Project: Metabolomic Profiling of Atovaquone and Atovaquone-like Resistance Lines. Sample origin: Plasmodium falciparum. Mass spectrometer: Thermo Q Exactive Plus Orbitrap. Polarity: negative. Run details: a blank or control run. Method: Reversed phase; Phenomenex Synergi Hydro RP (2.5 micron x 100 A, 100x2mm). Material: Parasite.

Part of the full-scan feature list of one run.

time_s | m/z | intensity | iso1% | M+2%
1044 | 387.258 | 1.2e5 | - | -
1044 | 483.307 | 1.0e5 | - | -
1044 | 466.329 | 9.6e4 | - | -
1044 | 472.347 | 9.2e4 | - | -
1044 | 452.314 | 8.0e4 | - | -
1044 | 464.263 | 5.9e4 | - | -
1045 | 584.287 | 2.8e5 | 43 | -
1045 | 494.323 | 1.5e5 | 30 | -
1045 | 509.323 | 8.3e4 | 29 | -
1045 | 477.295 | 5.6e4 | - | -
1045 | 549.388 | 3.7e5 | 29 | 5
1045 | 457.328 | 2.7e5 | 25 | -
1045 | 522.355 | 1.7e5 | 31 | -
1045 | 311.123 | 1.7e5 | - | -
1045 | 450.298 | 1.2e5 | 32 | -
1045 | 372.239 | 8.5e4 | - | -
1045 | 482.323 | 7.2e4 | 41 | -
1045 | 413.271 | 6.8e4 | - | -
1046 | 284.103 | 3.7e5 | - | -
1046 | 262.121 | 3.6e5 | - | -
1046 | 471.307 | 3.4e5 | 27 | -
1046 | 471.344 | 3.1e5 | - | -
1046 | 413.264 | 1.9e5 | - | -
1046 | 287.166 | 1.5e5 | 15 | 74
1046 | 264.118 | 1.2e5 | - | -
1046 | 973.548 | 1.2e5 | 49 | 18
1046 | 286.100 | 1.2e5 | - | -
1046 | 380.078 | 6.2e4 | - | -
1047 | 434.303 | 2.2e5 | 25 | -
1047 | 439.282 | 2.1e5 | 28 | -
1047 | 324.122 | 1.3e5 | 13 | -
1047 | 523.339 | 1.1e5 | 35 | -
1047 | 551.265 | 9.6e4 | 29 | -
1047 | 540.365 | 9.3e4 | 38 | -
1047 | 467.313 | 8.8e4 | - | -
1047 | 967.530 | 8.6e4 | 57 | -
1047 | 326.070 | 8.5e4 | - | -
1047 | 294.982 | 7.9e4 | - | -
1047 | 399.250 | 7.8e4 | 25 | -
1047 | 702.419 | 6.8e4 | 47 | -
1047 | 346.104 | 6.4e4 | - | -
1047 | 461.263 | 6.4e4 | - | -
1047 | 366.140 | 6.2e4 | - | -
1047 | 533.237 | 5.9e4 | 38 | 38
1047 | 512.407 | 5.7e4 | 40 | -
1047 | 436.220 | 5.6e4 | - | -
1047 | 296.260 | 5.2e4 | - | -
1047 | 290.158 | 3.4e5 | 13 | 27
1047 | 437.303 | 2.2e5 | 27 | -
1047 | 524.286 | 1.0e5 | 34 | -
1047 | 318.192 | 6.9e4 | - | -
1047 | 491.274 | 6.4e4 | 25 | -
1047 | 400.234 | 6.1e4 | - | -
1047 | 584.465 | 5.4e4 | - | -
1047 | 489.334 | 5.0e4 | 34 | -
1048 | 512.370 | 5.1e4 | - | -
1048 | 580.433 | 1.6e5 | 29 | -
1048 | 470.323 | 1.1e5 | - | -
1048 | 602.415 | 6.7e4 | 43 | -
1048 | 502.290 | 5.5e4 | - | -
1048 | 285.107 | 5.1e4 | - | -
1049 | 389.230 | 6.5e4 | - | -
1049 | 346.185 | 6.1e4 | - | -
1049 | 483.343 | 5.7e4 | - | -
1049 | 346.094 | 5.2e4 | - | -
1049 | 442.206 | 3.0e5 | 26 | -
1049 | 294.132 | 2.1e5 | - | -
1049 | 497.323 | 1.4e5 | 30 | -
1049 | 408.237 | 1.3e5 | 22 | -
1049 | 336.179 | 1.3e5 | - | -
1049 | 524.370 | 1.1e5 | - | -
1049 | 429.278 | 6.4e4 | 34 | -
1050 | 441.298 | 2.6e5 | 25 | -
1050 | 456.344 | 1.4e5 | 25 | -
1050 | 330.177 | 1.1e5 | - | -
1050 | 495.308 | 8.1e4 | - | -
1050 | 454.328 | 6.5e4 | - | -
1050 | 504.345 | 6.0e4 | 28 | -
1051 | 465.297 | 1.8e5 | 26 | -
1051 | 275.075 | 1.4e5 | 15 | -
1051 | 316.169 | 7.2e4 | - | -
1051 | 468.308 | 6.7e4 | - | -
1052 | 481.328 | 1.9e5 | 27 | -
1052 | 291.172 | 5.3e4 | - | -
1053 | 284.223 | 1.5e5 | 17 | -
1053 | 308.128 | 1.0e5 | 15 | 32
1054 | 301.213 | 3.6e5 | 15 | -
1054 | 272.150 | 2.7e5 | 15 | -
1054 | 314.197 | 1.8e5 | 18 | -
1054 | 443.313 | 9.7e4 | 25 | -
1054 | 311.195 | 5.0e4 | - | -
1054 | 298.166 | 1.3e5 | 16 | -
1055 | 277.169 | 9.8e4 | - | -
1055 | 281.224 | 6.5e4 | - | -
1055 | 481.292 | 2.0e5 | 26 | -
1055 | 398.032 | 1.9e5 | 11 | -
1057 | 359.255 | 3.3e5 | 20 | -
1057 | 328.213 | 1.7e5 | 18 | -
1057 | 307.164 | 7.6e4 | - | -
1057 | 496.329 | 6.7e4 | - | -
1057 | 495.344 | 5.3e4 | 30 | -
1057 | 442.281 | 4.9e4 | - | -
1057 | 442.318 | 1.2e5 | 23 | -
1057 | 370.260 | 8.1e4 | 19 | -
1058 | 498.344 | 7.3e4 | 29 | -
1058 | 449.303 | 5.1e4 | - | -
1059 | 321.153 | 1.0e5 | - | -
1060 | 284.187 | 2.3e5 | 15 | -
1060 | 344.264 | 2.2e5 | - | -
1060 | 510.391 | 1.8e5 | 30 | -
1060 | 319.216 | 1.5e5 | 18 | 37
1060 | 329.245 | 1.4e5 | 19 | -
1060 | 282.244 | 1.3e5 | 18 | -
1060 | 292.177 | 1.2e5 | 14 | -
1060 | 368.153 | 8.6e4 | - | -
1060 | 283.239 | 7.9e4 | - | -
1060 | 459.307 | 5.1e4 | - | -
1060 | 583.469 | 2.9e5 | 31 | -
1060 | 254.176 | 9.7e4 | - | -
1060 | 371.292 | 6.9e4 | - | -
1061 | 582.449 | 5.2e4 | - | -
1062 | 364.268 | 7.8e4 | - | -
1062 | 599.464 | 7.5e4 | - | -
1062 | 411.323 | 5.2e4 | - | -
1062 | 404.286 | 5.2e4 | - | -
1062 | 382.258 | 2.5e5 | 19 | -
1062 | 292.192 | 1.8e5 | 19 | -
1062 | 541.349 | 1.1e5 | 31 | -
1062 | 271.155 | 7.2e4 | - | -
1062 | 523.411 | 5.6e4 | - | -
1063 | 584.501 | 1.9e5 | 32 | -
1063 | 460.365 | 1.4e5 | 29 | -
1063 | 362.272 | 1.4e5 | - | -
1063 | 542.453 | 1.3e5 | 36 | -
1063 | 601.516 | 1.3e5 | 36 | -
1063 | 286.202 | 7.9e4 | - | -
1063 | 336.231 | 7.4e4 | - | -
1063 | 471.380 | 6.4e4 | - | -
1063 | 453.370 | 5.6e4 | - | -
1063 | 255.066 | 5.5e4 | - | -
1063 | 396.242 | 5.3e4 | - | -
1063 | 531.438 | 5.2e4 | - | -
1063 | 527.406 | 3.4e5 | 35 | -
1063 | 543.401 | 1.8e5 | 34 | -
1063 | 326.234 | 1.3e5 | 19 | -
1063 | 459.380 | 1.2e5 | 25 | -
1063 | 328.286 | 9.1e4 | - | -
1063 | 530.453 | 9.0e4 | 33 | -
1063 | 265.169 | 7.2e4 | - | -
1063 | 598.480 | 6.8e4 | - | -
1063 | 555.438 | 5.8e4 | - | -
1063 | 491.274 | 5.8e4 | - | -
1063 | 473.323 | 5.7e4 | - | -
1063 | 327.265 | 5.6e4 | - | -
1063 | 567.438 | 5.1e4 | - | -
1064 | 348.164 | 3.5e5 | 12 | -
1064 | 567.474 | 2.2e5 | 33 | -
1064 | 485.287 | 2.0e5 | 27 | -
1064 | 585.521 | 1.8e5 | 37 | -
1064 | 347.168 | 1.7e5 | - | -
1064 | 549.388 | 1.7e5 | 30 | -
1064 | 607.503 | 1.5e5 | 28 | -
1064 | 565.384 | 5.4e4 | - | -
1064 | 544.432 | 5.1e4 | - | -
1064 | 514.459 | 3.3e5 | 33 | -
1064 | 533.393 | 2.1e5 | 33 | -
1064 | 568.506 | 2.0e5 | 27 | -
1064 | 526.459 | 9.9e4 | 34 | -
1064 | 515.443 | 9.0e4 | 31 | -
1064 | 510.427 | 7.9e4 | 36 | -
1064 | 466.351 | 6.0e4 | - | -
1064 | 582.485 | 6.0e4 | - | -
1065 | 314.270 | 1.1e5 | - | -
1065 | 344.281 | 1.0e5 | - | -
1065 | 322.233 | 5.6e4 | - | -
1066 | 524.407 | 2.1e5 | 25 | -
1066 | 376.307 | 1.8e5 | 24 | -
1066 | 320.236 | 1.6e5 | - | -
1066 | 499.448 | 1.4e5 | 29 | -
1066 | 330.265 | 9.6e4 | - | -
1066 | 342.065 | 9.5e4 | - | -
1066 | 342.218 | 8.8e4 | - | -
1066 | 370.224 | 6.7e4 | - | -
1066 | 404.300 | 6.4e4 | - | -
1066 | 508.412 | 2.0e5 | 30 | -
1066 | 324.143 | 1.6e5 | - | -
1066 | 357.240 | 1.4e5 | - | -
1066 | 352.247 | 1.3e5 | 19 | -
1066 | 444.370 | 9.8e4 | 23 | -
1066 | 448.266 | 9.2e4 | - | -
1066 | 528.438 | 8.4e4 | - | -
1066 | 499.412 | 8.4e4 | - | -
1066 | 331.224 | 8.2e4 | - | -
1066 | 492.417 | 8.0e4 | 35 | -
1066 | 299.234 | 6.0e4 | - | -
1066 | 388.291 | 5.7e4 | - | -
1066 | 394.294 | 5.7e4 | - | -
1066 | 252.197 | 5.6e4 | - | -
1066 | 400.307 | 5.2e4 | - | -
1067 | 543.438 | 3.4e5 | 31 | -
1067 | 317.208 | 2.1e5 | 14 | 18
1067 | 257.187 | 9.7e4 | - | -
1067 | 259.122 | 7.3e4 | - | -
1068 | 485.360 | 3.4e5 | 25 | -
1068 | 466.329 | 2.4e5 | 27 | -
1068 | 402.286 | 1.4e5 | 21 | -
1068 | 347.204 | 1.2e5 | - | -
1068 | 383.255 | 8.6e4 | - | -
1068 | 653.559 | 8.5e4 | - | -
1068 | 457.365 | 6.8e4 | - | -
1068 | 401.302 | 6.4e4 | - | -
1068 | 447.298 | 6.1e4 | - | -
1068 | 304.193 | 5.8e4 | - | -
1068 | 549.425 | 5.8e4 | - | -
1069 | 348.201 | 2.5e5 | 14 | -
1069 | 497.432 | 2.2e5 | 35 | -
1069 | 529.422 | 2.0e5 | 35 | -
1069 | 278.153 | 1.7e5 | 15 | 31
1069 | 324.179 | 1.3e5 | 18 | -
1069 | 399.286 | 6.9e4 | - | -
1069 | 273.182 | 5.5e4 | - | -
1069 | 333.195 | 5.9e4 | - | -
1070 | 355.260 | 1.1e5 | 27 | -
1070 | 356.244 | 6.0e4 | - | -
1070 | 282.171 | 3.4e5 | 17 | -
1070 | 264.137 | 3.0e5 | - | -
1070 | 565.459 | 2.8e5 | 34 | -
1070 | 388.271 | 2.0e5 | 21 | -
1070 | 523.375 | 1.1e5 | - | -
1070 | 368.244 | 8.8e4 | - | -
1070 | 454.329 | 7.9e4 | - | -
1070 | 581.454 | 7.1e4 | - | -
1070 | 355.224 | 6.1e4 | - | -
1071 | 297.182 | 2.2e5 | 18 | -
1071 | 326.197 | 1.9e5 | 17 | -
1071 | 275.187 | 1.9e5 | 18 | -
1071 | 316.168 | 1.8e5 | 17 | 37
1071 | 338.270 | 1.7e5 | 20 | -
1071 | 453.443 | 1.6e5 | 30 | -
1071 | 279.208 | 1.5e5 | 18 | -
1071 | 452.313 | 1.2e5 | - | -
1071 | 266.134 | 1.0e5 | - | -
1071 | 295.202 | 1.0e5 | - | -
1071 | 268.192 | 9.3e4 | - | -
1071 | 443.349 | 7.8e4 | - | -
1071 | 355.297 | 6.3e4 | - | -
1071 | 357.312 | 6.2e4 | - | -
1071 | 440.302 | 5.7e4 | - | -
1071 | 387.323 | 5.4e4 | - | -
1071 | 284.151 | 1.5e5 | 16 | -
1073 | 294.132 | 1.2e5 | - | -
1073 | 390.151 | 1.1e5 | - | -
1073 | 491.310 | 9.4e4 | 37 | -
1073 | 439.318 | 3.4e5 | 22 | -
1073 | 434.303 | 2.7e5 | 28 | -
1073 | 595.444 | 1.4e5 | 34 | -
1073 | 500.334 | 8.0e4 | - | -
1073 | 336.179 | 6.7e4 | - | -
1073 | 332.176 | 6.5e4 | - | -
1074 | 469.292 | 3.2e5 | 29 | -
1074 | 309.151 | 3.0e5 | 6 | -
1074 | 491.274 | 1.0e5 | 23 | -
1074 | 484.339 | 8.9e4 | - | -
1074 | 330.177 | 8.5e4 | - | -
1074 | 557.282 | 5.9e4 | 39 | -
1074 | 543.365 | 5.0e4 | - | -
1074 | 524.370 | 2.4e5 | - | -
1074 | 385.271 | 2.3e5 | 25 | -
1074 | 384.134 | 5.8e4 | - | -
1075 | 324.122 | 1.8e5 | 12 | -
1075 | 436.319 | 1.8e5 | - | -
1075 | 526.386 | 1.4e5 | 27 | -
1075 | 413.266 | 1.4e5 | - | -
1075 | 511.339 | 1.2e5 | 27 | -
1075 | 290.158 | 1.2e5 | - | -
1075 | 539.334 | 1.2e5 | 30 | -
1075 | 533.237 | 7.6e4 | - | -
1075 | 736.369 | 6.5e4 | 39 | 39
1075 | 346.103 | 5.2e4 | - | -
1076 | 284.104 | 3.2e5 | 13 | 33
1076 | 298.943 | 3.0e5 | - | -
1076 | 973.547 | 2.8e5 | 55 | 17
1076 | 272.150 | 2.7e5 | 14 | -
1076 | 300.182 | 2.6e5 | 17 | -
1076 | 322.133 | 1.6e5 | - | -
1076 | 524.286 | 1.4e5 | 27 | -
1076 | 497.323 | 1.2e5 | - | -
1076 | 967.530 | 1.1e5 | 39 | -
1076 | 718.396 | 1.1e5 | 43 | -
1076 | 261.171 | 1.1e5 | - | -
1076 | 288.162 | 7.9e4 | - | -
1076 | 499.302 | 6.0e4 | 28 | -
1076 | 540.365 | 1.8e5 | - | -
1076 | 253.192 | 1.8e5 | 18 | -
1076 | 480.344 | 1.5e5 | 32 | -
1076 | 326.070 | 1.2e5 | - | -
1076 | 507.305 | 1.1e5 | 24 | -
1076 | 580.433 | 6.9e4 | 35 | -
1076 | 334.165 | 5.8e4 | - | -
1077 | 262.121 | 2.6e5 | 13 | 34
1077 | 311.122 | 1.2e5 | - | -
1077 | 481.292 | 7.1e4 | 28 | -
1077 | 380.078 | 7.1e4 | - | -
1077 | 498.355 | 6.2e4 | - | -
1077 | 507.269 | 1.5e5 | 27 | -
1077 | 538.349 | 1.3e5 | 29 | -
1077 | 486.326 | 1.2e5 | - | -
1077 | 537.354 | 7.2e4 | - | -
1077 | 483.307 | 7.0e4 | 33 | -
1077 | 552.401 | 6.8e4 | - | -
1077 | 366.140 | 5.2e4 | - | -
1078 | 427.281 | 7.4e4 | - | -
1078 | 490.290 | 9.7e4 | - | -
1078 | 555.329 | 6.6e4 | - | -
1078 | 525.374 | 6.6e4 | - | -
1078 | 389.230 | 5.7e4 | - | -
1079 | 294.171 | 2.5e5 | 19 | -
1079 | 439.282 | 1.2e5 | 25 | -
1079 | 449.303 | 9.8e4 | - | -
1079 | 521.323 | 9.7e4 | 33 | -
1079 | 541.369 | 5.2e4 | - | -
1079 | 442.282 | 4.9e4 | - | -
1080 | 470.324 | 2.8e5 | 24 | -
1080 | 485.340 | 2.0e5 | 23 | -
1080 | 256.228 | 1.3e5 | 15 | -
1080 | 260.150 | 1.2e5 | - | -
1080 | 493.328 | 1.2e5 | - | -
1080 | 482.360 | 1.1e5 | 25 | -
1080 | 529.348 | 8.1e4 | 25 | -
1080 | 318.192 | 7.1e4 | - | -
1080 | 252.124 | 5.7e4 | - | -
1080 | 508.339 | 5.5e4 | - | -
1080 | 569.526 | 5.5e4 | 43 | -
1080 | 457.401 | 5.0e4 | - | -
1080 | 523.339 | 3.0e5 | 29 | -
1080 | 345.281 | 2.2e5 | - | -
1080 | 328.177 | 1.6e5 | 21 | -
1080 | 317.208 | 9.0e4 | - | -
1080 | 513.427 | 7.2e4 | 40 | -
1081 | 366.263 | 2.5e5 | - | -
1081 | 533.393 | 2.0e5 | 32 | -
1081 | 594.449 | 6.4e4 | - | -
1081 | 542.381 | 6.7e4 | - | -
1082 | 284.224 | 3.4e5 | - | -
1082 | 343.260 | 2.4e5 | 20 | -
1083 | 303.193 | 1.1e5 | - | -
1084 | 495.344 | 1.5e5 | - | -
1084 | 354.265 | 1.2e5 | 23 | -
1084 | 512.370 | 1.2e5 | 28 | -
1084 | 260.187 | 8.5e4 | - | -
1084 | 380.248 | 5.7e4 | - | -
1084 | 252.137 | 5.5e4 | - | -
1084 | 499.448 | 1.4e5 | 29 | -
1084 | 408.237 | 9.4e4 | - | -
1084 | 357.313 | 6.0e4 | - | -
1084 | 457.365 | 5.8e4 | - | -
1084 | 527.443 | 5.8e4 | - | -
1084 | 389.288 | 5.2e4 | - | -
1085 | 250.158 | 1.6e5 | - | -
1085 | 278.153 | 1.1e5 | - | -
1085 | 390.285 | 9.9e4 | - | -
1085 | 374.292 | 6.4e4 | - | -
1085 | 436.220 | 6.2e4 | - | -
1085 | 252.155 | 5.2e4 | - | -
1086 | 522.355 | 2.5e5 | 33 | -
1086 | 344.979 | 2.4e5 | - | -
1086 | 495.417 | 1.8e5 | 31 | -
1086 | 566.454 | 1.8e5 | 29 | -
1086 | 497.360 | 1.7e5 | 30 | -
1086 | 443.386 | 8.2e4 | - | -
1086 | 513.354 | 7.3e4 | - | -
1086 | 508.376 | 7.1e4 | - | -
1086 | 453.443 | 6.6e4 | - | -
1086 | 285.226 | 6.6e4 | - | -
1086 | 368.154 | 6.0e4 | - | -
1086 | 285.182 | 6.0e4 | - | -
1086 | 282.135 | 5.5e4 | - | -
1086 | 306.184 | 5.1e4 | - | -
1086 | 574.387 | 5.0e4 | - | -
1086 | 418.264 | 3.0e5 | 20 | -
1086 | 286.239 | 3.0e5 | 18 | -
1086 | 417.156 | 1.2e5 | 27 | -
1086 | 310.239 | 1.2e5 | 20 | -
1086 | 369.276 | 1.0e5 | - | -
1086 | 481.310 | 9.5e4 | 31 | -
1086 | 375.279 | 5.6e4 | - | -
1086 | 342.302 | 5.3e4 | - | -
1086 | 310.166 | 5.2e4 | - | -
1087 | 455.350 | 2.4e5 | 25 | -
1087 | 295.203 | 2.0e5 | 20 | -
1087 | 483.344 | 1.6e5 | 23 | -
1087 | 328.286 | 1.5e5 | 18 | -
1087 | 506.360 | 1.4e5 | 27 | -
1087 | 267.172 | 1.1e5 | - | -
1087 | 340.286 | 1.0e5 | - | -
1087 | 454.282 | 9.2e4 | - | -
1087 | 525.408 | 7.7e4 | - | -
1087 | 331.179 | 7.1e4 | - | -
1087 | 401.266 | 5.2e4 | - | -
1087 | 442.318 | 5.1e4 | - | -
